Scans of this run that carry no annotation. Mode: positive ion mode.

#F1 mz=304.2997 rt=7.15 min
304.302 1.000;
300.209 0.107;
289.149 0.089;
280.131 0.063;
266.133 0.065;
240.116 0.065;
236.040 0.076;
213.237 0.057;
212.242 0.217;
212.217 0.078;
197.189 0.070;
99.061 0.086;
91.050 0.154;
89.056 0.060

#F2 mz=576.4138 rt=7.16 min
576.421 1.000;
560.388 0.404;
559.453 0.142;
559.384 0.542;
542.656 0.138;
523.553 0.206;
481.124 0.165;
424.048 0.147;
375.181 0.138;
233.027 0.138;
175.086 0.156;
130.972 0.161;
113.032 0.138;
89.054 0.275

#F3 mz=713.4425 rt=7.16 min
713.445 1.000;
653.062 0.083;
631.616 0.089;
610.007 0.107;
503.473 0.086;
385.113 0.068;
380.720 0.124;
338.230 0.071;
335.100 0.080;
322.184 0.071;
221.085 0.089;
216.081 0.077;
177.119 0.077;
124.080 0.095

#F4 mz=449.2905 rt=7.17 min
449.292 1.000;
447.207 0.094;
444.162 0.070;
409.204 0.077;
377.106 0.091;
322.900 0.087;
303.007 0.136;
283.118 0.077;
271.019 0.108;
256.948 0.063;
227.046 0.080;
194.962 0.077;
148.088 0.073;
121.022 0.070

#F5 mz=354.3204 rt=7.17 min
333.310 0.109;
331.302 1.000;
318.104 0.105;
315.151 0.126;
314.326 0.139;
313.290 0.164;
293.264 0.130;
279.155 0.105;
230.996 0.151;
212.101 0.126;
148.063 0.097;
147.066 0.122;
145.095 0.101;
103.069 0.126

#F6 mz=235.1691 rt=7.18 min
235.171 1.000;
232.164 0.054;
217.190 0.040;
217.086 0.040;
213.154 0.049;
200.101 0.045;
195.020 0.052;
191.099 0.064;
185.034 0.050;
179.106 0.102;
167.021 0.107;
137.005 0.045;
132.962 0.054;
107.014 0.045

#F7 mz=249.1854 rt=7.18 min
249.185 1.000;
231.195 0.188;
231.159 0.406;
223.148 0.181;
222.150 0.471;
221.153 0.188;
216.146 0.232;
211.108 0.181;
208.078 0.225;
194.133 0.210;
193.120 0.913;
137.053 0.406;
131.000 0.181;
116.980 0.174

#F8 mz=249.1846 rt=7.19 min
249.185 1.000;
217.838 0.022;
217.188 0.027;
213.143 0.039;
194.131 0.027;
193.124 0.206;
192.025 0.022;
191.003 0.046;
168.002 0.057;
151.087 0.016;
137.056 0.073;
132.957 0.024;
104.005 0.035

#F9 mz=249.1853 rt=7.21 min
249.186 1.000;
240.155 0.027;
230.942 0.020;
203.833 0.019;
194.125 0.022;
193.121 0.149;
193.004 0.018;
177.007 0.024;
175.896 0.027;
175.104 0.025;
156.980 0.023;
144.018 0.024;
137.062 0.027;
121.063 0.025

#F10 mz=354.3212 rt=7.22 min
354.323 0.329;
341.260 0.104;
333.302 0.179;
332.302 0.136;
331.302 1.000;
313.292 0.211;
270.247 0.107;
253.066 0.107;
227.130 0.189;
222.044 0.118;
201.176 0.129;
131.089 0.129;
119.073 0.107;
86.968 0.100

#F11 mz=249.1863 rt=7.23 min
249.186 1.000;
241.852 0.131;
240.161 0.096;
232.186 0.151;
213.144 0.131;
199.886 0.131;
198.044 0.100;
194.122 0.108;
193.122 0.578;
150.974 0.068;
133.967 0.092;
130.998 0.072

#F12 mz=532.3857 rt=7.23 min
532.389 1.000;
516.348 0.171;
515.361 0.388;
489.527 0.188;
466.556 0.139;
403.243 0.224;
322.250 0.139;
278.242 0.127;
255.028 0.135;
253.140 0.147;
233.197 0.212;
133.084 0.127;
121.063 0.216;
89.055 0.208

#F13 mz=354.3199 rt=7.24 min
354.320 1.000;
350.324 0.110;
349.303 0.128;
341.740 0.107;
332.304 0.196;
331.307 0.672;
313.301 0.463;
267.197 0.121;
255.241 0.121;
227.128 0.114;
149.103 0.114;
97.098 0.110;
95.013 0.345;
89.054 0.100

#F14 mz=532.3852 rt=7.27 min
532.391 1.000;
516.356 0.111;
515.361 0.612;
489.167 0.088;
446.237 0.101;
403.223 0.121;
315.177 0.098;
284.026 0.091;
277.218 0.153;
254.219 0.098;
249.989 0.111;
149.013 0.085;
133.082 0.094;
89.057 0.101

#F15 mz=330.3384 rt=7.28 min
330.339 1.000;
328.274 0.048;
311.289 0.064;
308.217 0.073;
307.214 0.034;
307.061 0.059;
287.313 0.084;
286.316 0.106;
275.245 0.067;
225.187 0.045;
225.043 0.059;
150.056 0.045;
135.093 0.073;
106.083 0.078

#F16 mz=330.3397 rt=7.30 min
330.341 1.000;
328.270 0.093;
307.211 0.101;
274.108 0.116;
273.159 0.067;
249.997 0.101;
209.151 0.086;
191.159 0.119;
175.119 0.067;
149.058 0.205;
129.072 0.067;
121.009 0.108;
78.997 0.071;
78.983 0.075

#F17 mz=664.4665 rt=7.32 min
664.469 1.000;
658.382 0.045;
649.475 0.065;
648.443 0.072;
647.432 0.212;
548.311 0.047;
504.527 0.047;
321.254 0.045;
283.176 0.045;
277.213 0.078;
177.111 0.099;
133.087 0.053;
107.066 0.045;
89.058 0.061

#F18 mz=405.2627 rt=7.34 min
405.265 1.000;
403.250 0.090;
388.170 0.064;
362.949 0.075;
355.255 0.072;
355.139 0.104;
329.060 0.075;
299.071 0.066;
293.141 0.130;
276.985 0.084;
261.002 0.066;
239.133 0.090;
210.129 0.064;
172.999 0.084

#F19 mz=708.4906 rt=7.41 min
708.495 1.000;
691.478 0.141;
669.164 0.052;
626.458 0.062;
341.232 0.051;
279.235 0.074;
277.217 0.171;
233.195 0.073;
155.074 0.052;
149.093 0.060;
147.082 0.060;
139.113 0.055;
133.086 0.088;
89.057 0.101

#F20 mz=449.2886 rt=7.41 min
449.292 1.000;
444.304 0.041;
401.179 0.032;
387.211 0.031;
359.249 0.028;
333.142 0.035;
319.224 0.030;
223.135 0.032;
219.021 0.035;
193.967 0.045;
165.093 0.030;
149.031 0.031;
117.955 0.037;
109.041 0.030

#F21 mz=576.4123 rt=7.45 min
576.415 1.000;
560.398 0.115;
559.387 0.357;
448.264 0.064;
277.217 0.179;
234.195 0.076;
233.190 0.230;
177.115 0.112;
165.088 0.097;
150.064 0.069;
147.080 0.073;
133.084 0.138;
121.063 0.128;
89.055 0.191

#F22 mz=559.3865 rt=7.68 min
559.388 1.000;
448.260 0.156;
447.262 0.485;
321.244 0.151;
277.216 0.412;
265.168 0.157;
254.147 0.093;
253.142 0.096;
240.163 0.147;
233.193 0.129;
177.112 0.429;
133.084 0.361;
121.065 0.114;
89.055 0.142

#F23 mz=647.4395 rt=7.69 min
647.448 1.000;
536.310 0.198;
535.315 0.271;
321.237 0.279;
277.216 0.482;
235.134 0.218;
233.192 0.335;
221.139 0.167;
191.103 0.203;
177.112 0.802;
165.093 0.315;
133.083 0.513;
121.062 0.335;
89.055 0.502

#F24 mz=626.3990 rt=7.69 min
626.399 1.000;
623.471 0.025;
555.308 0.016;
553.299 0.021;
419.215 0.015;
391.195 0.021;
304.137 0.018;
303.145 0.026;
287.147 0.027;
216.098 0.017;
183.099 0.018;
171.063 0.036

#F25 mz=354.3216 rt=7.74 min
349.318 0.233;
333.319 0.138;
332.306 0.375;
331.306 1.000;
316.179 0.091;
313.299 0.247;
227.129 0.353;
149.094 0.113;
139.073 0.116;
131.000 0.098;
129.066 0.091;
121.061 0.146;
117.068 0.462;
95.014 0.164

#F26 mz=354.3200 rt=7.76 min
349.314 0.133;
332.309 0.458;
332.244 0.148;
331.306 1.000;
314.303 0.221;
313.289 0.199;
227.129 0.491;
148.989 0.125;
147.080 0.155;
131.086 0.373;
121.061 0.247;
117.073 0.155;
111.113 0.170;
93.032 0.136

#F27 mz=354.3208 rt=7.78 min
354.323 0.481;
339.258 0.051;
332.315 0.097;
331.306 1.000;
313.299 0.133;
313.269 0.073;
231.026 0.057;
227.129 0.310;
191.147 0.053;
147.081 0.080;
133.080 0.058;
131.085 0.108;
117.071 0.064;
77.001 0.057

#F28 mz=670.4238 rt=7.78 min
670.424 1.000;
667.476 0.037;
666.458 0.015;
611.320 0.016;
597.327 0.037;
463.259 0.014;
435.218 0.014;
419.228 0.041;
347.233 0.015;
243.118 0.028;
232.095 0.026;
216.098 0.014;
199.093 0.017;
155.066 0.023

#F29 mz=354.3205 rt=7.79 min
354.322 0.584;
350.326 0.124;
333.302 0.177;
332.312 0.147;
331.304 1.000;
313.294 0.277;
295.284 0.139;
227.127 0.546;
163.111 0.130;
147.083 0.127;
146.103 0.145;
121.063 0.195;
117.075 0.271;
95.011 0.224

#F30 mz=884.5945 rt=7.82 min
884.592 1.000;
869.581 0.072;
868.584 0.074;
867.562 0.090;
330.901 0.090;
311.047 0.087;
243.951 0.092;
233.190 0.210;
229.158 0.077;
211.147 0.102;
165.088 0.092;
148.082 0.079;
147.066 0.084;
133.083 0.187

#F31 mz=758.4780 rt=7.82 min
758.476 1.000;
756.793 0.029;
755.523 0.068;
686.189 0.033;
508.281 0.029;
507.279 0.030;
420.231 0.027;
419.229 0.069;
376.205 0.026;
331.172 0.037;
303.143 0.030;
133.088 0.037;
127.033 0.039;
121.064 0.038

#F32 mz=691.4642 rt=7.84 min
691.469 1.000;
579.329 0.214;
372.237 0.157;
321.245 0.296;
277.218 0.921;
250.148 0.150;
233.193 0.483;
191.104 0.154;
177.111 0.554;
175.097 0.146;
133.083 0.442;
121.062 0.251;
89.055 0.730;
87.041 0.180

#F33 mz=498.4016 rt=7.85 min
498.396 0.423;
496.324 0.081;
495.323 0.320;
489.828 0.083;
482.380 0.381;
481.372 1.000;
422.764 0.085;
327.205 0.186;
275.153 0.081;
233.186 0.083;
199.206 0.097;
134.089 0.075;
133.087 0.227;
89.057 0.164

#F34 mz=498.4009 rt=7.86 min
498.396 0.623;
495.321 0.614;
483.374 0.189;
482.376 0.496;
481.377 1.000;
437.356 0.202;
327.200 0.167;
243.233 0.158;
238.226 0.162;
220.959 0.184;
177.111 0.237;
168.055 0.219;
133.085 0.487;
89.056 0.434

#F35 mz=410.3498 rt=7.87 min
394.337 0.276;
393.323 1.000;
392.671 0.122;
283.187 0.108;
239.152 0.322;
239.132 0.185;
218.097 0.105;
208.998 0.143;
203.137 0.140;
155.182 0.112;
151.099 0.112;
133.083 0.392;
132.060 0.126;
89.057 0.353

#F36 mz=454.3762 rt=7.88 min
454.376 0.281;
452.296 0.125;
451.295 0.159;
438.358 0.532;
437.350 1.000;
422.227 0.098;
413.182 0.110;
283.178 0.532;
226.113 0.104;
195.115 0.095;
177.104 0.144;
121.062 0.150;
89.057 0.449;
85.099 0.098

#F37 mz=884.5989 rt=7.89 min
884.597 1.000;
868.562 0.222;
611.293 0.146;
554.043 0.141;
496.196 0.141;
320.243 0.146;
277.215 0.318;
233.191 0.384;
209.117 0.232;
177.010 0.146;
135.116 0.141;
133.083 0.207;
121.062 0.242;
89.052 0.141

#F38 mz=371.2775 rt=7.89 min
371.277 1.000;
368.294 0.144;
351.208 0.086;
337.262 0.083;
333.079 0.095;
331.305 0.196;
313.183 0.092;
242.145 0.129;
239.028 0.153;
221.152 0.101;
219.015 0.083;
214.990 0.092;
202.127 0.080;
76.995 0.147

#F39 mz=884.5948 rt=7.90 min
884.593 1.000;
868.573 0.175;
796.094 0.095;
716.341 0.115;
687.219 0.106;
655.363 0.083;
513.771 0.106;
277.219 0.221;
234.194 0.112;
233.186 0.135;
194.970 0.089;
177.111 0.083;
175.094 0.292;
133.085 0.115

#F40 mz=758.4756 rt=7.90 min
758.473 1.000;
756.626 0.027;
755.382 0.041;
435.435 0.028;
435.231 0.040;
347.165 0.027;
331.173 0.027;
243.121 0.042;
239.090 0.027;
227.119 0.043;
199.098 0.028;
183.099 0.026;
173.079 0.031;
127.034 0.032

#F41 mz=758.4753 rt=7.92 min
758.480 1.000;
756.460 0.029;
754.488 0.032;
686.383 0.032;
523.264 0.043;
435.216 0.031;
420.240 0.047;
350.152 0.032;
286.010 0.042;
279.191 0.033;
235.208 0.032;
220.061 0.028;
215.086 0.048;
89.057 0.049

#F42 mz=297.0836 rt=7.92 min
297.081 0.566;
284.048 0.276;
283.031 1.000;
277.106 0.395;
267.002 0.842;
232.927 0.474;
228.039 0.329;
227.206 0.316;
227.024 0.329;
222.193 0.303;
175.066 0.250;
167.088 0.355;
89.056 0.263;
81.031 0.434

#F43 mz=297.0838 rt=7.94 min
297.083 0.170;
285.014 0.286;
284.031 0.237;
283.030 0.531;
281.049 0.402;
268.999 0.170;
268.004 0.196;
267.002 1.000;
265.019 0.348;
251.129 0.174;
225.048 0.335;
209.017 0.223;
196.978 0.228;
81.062 0.170

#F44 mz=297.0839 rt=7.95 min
297.086 0.155;
284.028 0.294;
283.028 1.000;
281.052 0.452;
267.998 0.159;
266.998 0.694;
265.022 0.135;
249.072 0.139;
227.053 0.163;
225.045 0.746;
223.036 0.187;
209.014 0.230;
190.998 0.131;
95.048 0.182

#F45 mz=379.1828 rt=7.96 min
367.274 0.071;
277.249 0.071;
269.026 0.069;
259.048 0.084;
232.043 0.077;
224.038 0.071;
223.117 0.124;
223.039 1.000;
207.005 0.069;
203.014 0.071;
178.012 0.074;
165.056 0.082;
121.068 0.084;
91.051 0.071

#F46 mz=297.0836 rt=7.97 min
297.080 0.352;
285.028 0.214;
283.033 1.000;
281.054 0.421;
267.997 0.786;
267.000 0.772;
225.042 0.807;
187.015 0.234;
167.020 0.186;
148.088 0.200;
143.002 0.234;
124.048 0.255;
117.957 0.186;
93.063 0.228

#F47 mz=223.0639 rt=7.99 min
223.066 1.000;
221.009 0.438;
207.031 0.438;
200.945 0.375;
199.081 0.542;
195.016 0.479;
167.008 0.458;
166.049 0.396;
149.013 0.500;
137.002 0.458;
131.994 0.396;
123.074 0.583;
91.051 0.375;
79.013 0.458

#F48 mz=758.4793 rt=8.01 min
758.471 1.000;
754.519 0.054;
738.515 0.029;
625.368 0.027;
559.791 0.026;
507.278 0.032;
479.239 0.037;
331.170 0.026;
259.127 0.036;
232.131 0.045;
228.118 0.024;
208.910 0.024;
200.098 0.029;
199.092 0.035

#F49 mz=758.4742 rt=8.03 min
758.470 1.000;
755.574 0.034;
754.523 0.033;
741.770 0.037;
738.498 0.052;
391.199 0.031;
347.167 0.037;
331.166 0.038;
287.158 0.037;
271.155 0.039;
259.117 0.064;
243.121 0.041;
199.097 0.041;
171.056 0.036

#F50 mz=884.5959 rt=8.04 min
884.595 1.000;
867.591 0.269;
828.020 0.094;
534.256 0.141;
431.943 0.111;
369.180 0.094;
319.235 0.101;
235.135 0.094;
233.185 0.138;
150.066 0.124;
133.085 0.097;
117.063 0.091;
89.055 0.148;
87.032 0.104

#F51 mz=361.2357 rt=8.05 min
361.238 1.000;
359.331 0.134;
359.245 0.018;
352.273 0.043;
347.736 0.036;
327.271 0.046;
252.252 0.024;
241.218 0.027;
165.105 0.052;
157.013 0.037;
79.017 0.077

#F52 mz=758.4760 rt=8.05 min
758.479 1.000;
755.596 0.046;
755.538 0.053;
754.550 0.035;
686.396 0.035;
685.376 0.067;
551.304 0.042;
523.292 0.035;
475.775 0.037;
437.014 0.032;
287.151 0.044;
178.113 0.037;
165.091 0.039;
89.053 0.038

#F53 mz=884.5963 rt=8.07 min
884.598 1.000;
859.768 0.064;
840.978 0.068;
323.210 0.064;
288.978 0.102;
277.220 0.145;
234.194 0.085;
212.141 0.057;
192.940 0.064;
189.130 0.057;
157.046 0.070;
145.066 0.057;
133.084 0.153;
89.056 0.091

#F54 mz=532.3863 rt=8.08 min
532.388 1.000;
517.364 0.070;
516.364 0.203;
515.359 0.627;
403.232 0.187;
277.213 0.076;
233.192 0.186;
209.118 0.044;
177.110 0.056;
165.091 0.066;
147.079 0.054;
133.084 0.180;
89.057 0.129;
87.041 0.045

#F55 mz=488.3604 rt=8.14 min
488.365 0.585;
472.342 0.384;
471.334 1.000;
360.212 0.069;
359.207 0.440;
321.246 0.060;
277.214 0.168;
233.184 0.061;
165.088 0.107;
164.112 0.059;
147.079 0.083;
133.083 0.143;
121.062 0.166;
89.057 0.128

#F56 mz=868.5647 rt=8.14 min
868.567 1.000;
864.540 0.098;
465.244 0.095;
308.039 0.102;
277.225 0.375;
234.199 0.121;
233.183 0.127;
177.114 0.156;
163.019 0.111;
133.085 0.171;
133.057 0.095;
121.061 0.114;
118.056 0.105;
87.039 0.095

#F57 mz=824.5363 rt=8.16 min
824.537 1.000;
807.518 0.043;
779.530 0.060;
767.120 0.046;
711.446 0.073;
387.258 0.047;
277.222 0.095;
233.194 0.208;
220.122 0.043;
178.110 0.042;
177.111 0.193;
147.082 0.092;
133.084 0.086;
87.041 0.070

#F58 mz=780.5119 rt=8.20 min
780.516 1.000;
778.459 0.059;
695.999 0.061;
693.988 0.064;
668.388 0.073;
415.263 0.080;
277.215 0.232;
233.190 0.191;
222.061 0.059;
204.938 0.054;
191.023 0.062;
177.104 0.066;
149.130 0.046;
89.057 0.091

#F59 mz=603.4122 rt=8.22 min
603.415 1.000;
600.880 0.234;
491.285 0.388;
277.221 0.575;
260.115 0.173;
235.138 0.299;
233.190 0.542;
199.129 0.182;
177.117 0.257;
133.084 0.509;
133.047 0.178;
131.070 0.285;
121.064 0.383;
89.056 0.855

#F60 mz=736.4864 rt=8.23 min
736.487 1.000;
585.074 0.057;
441.270 0.056;
377.017 0.064;
372.011 0.064;
355.245 0.066;
353.210 0.092;
333.952 0.057;
277.219 0.146;
233.192 0.143;
221.139 0.056;
165.089 0.103;
133.086 0.097;
89.057 0.156

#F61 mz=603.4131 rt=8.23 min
601.467 0.267;
600.471 0.300;
596.882 0.194;
515.359 0.253;
491.292 0.350;
321.239 0.336;
278.221 0.226;
277.221 0.359;
233.194 0.428;
191.104 0.180;
166.093 0.221;
133.085 1.000;
89.056 0.313;
87.034 0.175

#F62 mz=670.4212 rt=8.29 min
670.423 1.000;
667.476 0.025;
667.354 0.035;
643.592 0.027;
440.952 0.024;
420.246 0.024;
419.224 0.071;
391.204 0.042;
351.796 0.024;
218.081 0.035;
199.093 0.030;
184.110 0.025;
155.073 0.024;
133.083 0.024

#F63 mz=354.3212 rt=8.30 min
354.317 0.637;
349.315 0.114;
333.303 0.118;
332.300 0.159;
331.304 1.000;
314.290 0.071;
313.298 0.082;
227.124 0.217;
135.084 0.131;
131.087 0.075;
117.071 0.127;
95.010 0.101;
76.997 0.170;
75.021 0.135

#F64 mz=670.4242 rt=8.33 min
670.422 1.000;
666.475 0.027;
597.338 0.036;
435.216 0.033;
391.208 0.043;
360.292 0.025;
269.152 0.035;
265.280 0.032;
259.089 0.028;
256.173 0.024;
246.098 0.024;
243.126 0.062;
223.133 0.024;
199.097 0.040

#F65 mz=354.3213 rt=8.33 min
332.304 0.315;
331.302 1.000;
314.297 0.148;
313.295 0.341;
283.099 0.088;
227.133 0.278;
147.082 0.110;
131.087 0.141;
107.050 0.112;
93.036 0.099;
89.056 0.106;
83.082 0.101;
76.999 0.211;
75.023 0.222

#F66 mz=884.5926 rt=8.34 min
884.596 1.000;
867.570 0.053;
676.380 0.058;
528.236 0.058;
503.510 0.060;
359.280 0.055;
331.259 0.060;
300.198 0.077;
234.184 0.083;
233.187 0.122;
221.141 0.055;
175.094 0.053;
133.087 0.062;
87.033 0.051

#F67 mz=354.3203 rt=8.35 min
354.321 0.688;
332.305 0.168;
331.307 1.000;
314.292 0.118;
313.292 0.296;
295.281 0.114;
233.192 0.120;
228.135 0.105;
227.126 0.306;
147.083 0.130;
135.086 0.091;
121.064 0.146;
117.072 0.172;
76.999 0.138

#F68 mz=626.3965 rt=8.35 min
626.398 1.000;
623.950 0.024;
623.454 0.059;
619.583 0.028;
553.312 0.041;
457.884 0.029;
391.202 0.026;
349.837 0.027;
305.733 0.024;
303.118 0.023;
301.097 0.027;
259.113 0.030;
171.057 0.026;
127.036 0.046

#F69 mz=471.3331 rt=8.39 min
471.339 0.550;
464.814 0.483;
451.361 0.475;
360.214 0.658;
359.211 0.608;
283.179 0.525;
277.215 0.467;
233.187 1.000;
209.116 0.558;
165.089 0.617;
149.096 0.492;
133.084 0.433;
121.063 0.833;
89.057 0.550

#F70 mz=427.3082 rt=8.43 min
408.345 0.162;
407.338 0.098;
387.337 0.123;
356.142 0.111;
316.187 0.340;
315.182 1.000;
271.159 0.243;
239.151 0.106;
233.202 0.128;
233.186 0.102;
165.088 0.234;
163.112 0.132;
93.015 0.183;
89.056 0.289

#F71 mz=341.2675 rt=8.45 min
341.269 1.000;
321.181 0.028;
289.027 0.030;
282.274 0.065;
190.049 0.042;
183.077 0.034;
181.036 0.055;
165.090 0.055;
163.044 0.025;
149.000 0.054;
121.060 0.043;
103.081 0.039;
85.071 0.034;
83.081 0.025

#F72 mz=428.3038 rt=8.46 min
428.304 1.000;
383.281 0.141;
365.214 0.089;
315.182 0.282;
299.152 0.418;
277.220 0.079;
272.161 0.120;
271.156 0.992;
233.194 0.182;
209.135 0.077;
150.012 0.070;
133.084 0.161;
121.062 0.257;
89.055 0.159

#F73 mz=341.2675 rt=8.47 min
341.267 1.000;
327.205 0.054;
320.171 0.045;
283.280 0.044;
205.091 0.068;
204.065 0.037;
185.080 0.036;
183.135 0.036;
170.032 0.036;
151.151 0.050;
129.070 0.050;
125.134 0.036;
121.100 0.039;
89.055 0.075

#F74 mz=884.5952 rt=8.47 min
884.595 1.000;
695.066 0.074;
618.139 0.074;
477.036 0.126;
378.762 0.088;
313.286 0.085;
308.997 0.077;
277.231 0.165;
276.927 0.077;
171.039 0.074;
138.096 0.088;
133.092 0.077;
131.000 0.088;
119.076 0.080

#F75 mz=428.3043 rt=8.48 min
428.305 0.926;
411.280 0.069;
383.277 0.054;
315.177 0.155;
299.147 0.274;
272.159 0.128;
271.156 1.000;
212.804 0.052;
209.118 0.122;
183.106 0.051;
165.090 0.083;
133.082 0.124;
121.062 0.180;
89.055 0.072

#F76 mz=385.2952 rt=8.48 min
385.295 1.000;
356.409 0.033;
316.974 0.039;
277.104 0.024;
272.159 0.037;
271.148 0.122;
228.111 0.034;
219.114 0.025;
209.117 0.029;
182.791 0.027;
147.078 0.025;
146.044 0.034;
121.058 0.032;
89.055 0.026

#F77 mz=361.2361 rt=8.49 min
361.239 1.000;
359.344 0.066;
359.263 0.109;
356.266 0.068;
329.269 0.051;
323.001 0.047;
303.892 0.047;
303.182 0.047;
295.285 0.061;
200.974 0.049;
163.113 0.045;
95.013 0.088;
89.057 0.047;
87.040 0.049

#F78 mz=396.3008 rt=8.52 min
394.211 0.205;
352.256 0.137;
296.942 0.104;
250.159 0.108;
240.158 1.000;
239.140 0.115;
235.085 0.122;
231.152 0.694;
222.155 0.101;
207.963 0.115;
167.021 0.155;
149.007 0.108;
123.113 0.115;
114.012 0.115

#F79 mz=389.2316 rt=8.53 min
389.231 1.000;
387.725 0.017;
387.225 0.057;
368.790 0.049;
368.291 0.054;
359.785 0.027;
359.286 0.101;
359.001 0.009;
355.737 0.010;
350.777 0.012;
350.276 0.026;
331.805 0.012;
135.047 0.026;
133.079 0.010

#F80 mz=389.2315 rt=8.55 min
389.232 1.000;
387.726 0.018;
387.223 0.038;
372.236 0.016;
368.785 0.014;
368.293 0.065;
368.259 0.013;
359.787 0.045;
359.287 0.102;
359.244 0.016;
351.281 0.013;
350.284 0.023;
242.144 0.015;
200.152 0.020

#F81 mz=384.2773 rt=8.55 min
384.277 1.000;
373.283 0.123;
271.156 0.237;
255.123 0.881;
229.113 0.134;
228.110 0.126;
227.129 0.237;
219.131 0.162;
219.107 0.123;
165.089 0.502;
158.053 0.138;
156.063 0.126;
133.082 0.162;
121.065 0.237

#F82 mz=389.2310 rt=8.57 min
389.232 1.000;
387.725 0.041;
387.220 0.162;
368.790 0.063;
368.287 0.231;
360.288 0.055;
360.175 0.030;
359.787 0.098;
359.282 0.161;
259.190 0.032;
233.166 0.036;
223.070 0.043;
135.046 0.048;
108.013 0.033

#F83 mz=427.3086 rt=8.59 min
427.303 0.356;
406.212 0.159;
402.173 0.159;
397.199 0.154;
383.284 0.135;
367.284 0.154;
315.183 1.000;
298.251 0.125;
277.212 0.202;
271.146 0.274;
209.124 0.452;
133.087 0.389;
123.116 0.168;
121.066 0.255

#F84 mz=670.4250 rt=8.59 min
670.425 1.000;
667.466 0.069;
661.973 0.023;
645.602 0.027;
644.587 0.031;
503.880 0.025;
338.236 0.044;
309.743 0.025;
277.215 0.029;
243.126 0.035;
215.089 0.038;
199.065 0.029;
166.093 0.023;
155.069 0.033

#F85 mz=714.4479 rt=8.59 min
714.448 1.000;
710.499 0.039;
641.383 0.029;
605.430 0.026;
511.251 0.024;
391.205 0.039;
347.743 0.026;
338.060 0.027;
331.168 0.043;
271.153 0.050;
263.113 0.033;
233.219 0.023;
172.070 0.026;
169.021 0.024

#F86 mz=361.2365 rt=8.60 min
361.238 1.000;
342.213 0.094;
327.272 0.081;
319.230 0.117;
313.290 0.094;
285.025 0.092;
251.157 0.117;
233.141 0.075;
231.041 0.086;
193.971 0.083;
173.027 0.083;
151.096 0.083;
134.962 0.072;
95.016 0.072

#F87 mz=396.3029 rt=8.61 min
396.300 0.202;
378.785 0.131;
377.335 0.165;
374.113 0.154;
367.263 0.172;
289.100 0.109;
277.219 0.161;
252.156 0.124;
240.157 1.000;
231.152 0.506;
204.063 0.112;
196.117 0.112;
134.975 0.124;
121.998 0.116

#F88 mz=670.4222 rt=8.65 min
670.423 1.000;
667.471 0.053;
666.461 0.025;
645.603 0.032;
557.310 0.026;
419.339 0.050;
375.193 0.028;
347.236 0.062;
331.175 0.027;
215.092 0.036;
197.106 0.026;
179.046 0.025;
171.064 0.026;
153.006 0.024

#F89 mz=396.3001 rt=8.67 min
396.297 0.322;
388.171 0.126;
377.331 0.335;
366.769 0.122;
271.147 0.191;
249.157 0.248;
241.157 0.130;
241.056 0.139;
240.155 1.000;
239.728 0.170;
231.154 0.330;
229.894 0.126;
195.128 0.226;
123.020 0.209

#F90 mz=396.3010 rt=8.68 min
394.213 0.198;
393.207 0.217;
350.274 0.155;
249.162 0.169;
242.142 0.237;
240.161 1.000;
231.154 0.705;
222.166 0.155;
178.109 0.232;
171.003 0.150;
133.083 0.295;
127.096 0.159;
121.066 0.145;
89.056 0.488

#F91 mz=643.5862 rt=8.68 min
643.590 1.000;
641.368 0.544;
535.305 0.104;
391.311 0.143;
321.246 0.098;
313.164 0.106;
277.220 0.174;
233.198 0.089;
173.002 0.079;
171.013 0.467;
155.015 0.118;
154.003 0.089;
133.083 0.212;
121.014 0.102

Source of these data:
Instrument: maXis 4G
Run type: blank
Project: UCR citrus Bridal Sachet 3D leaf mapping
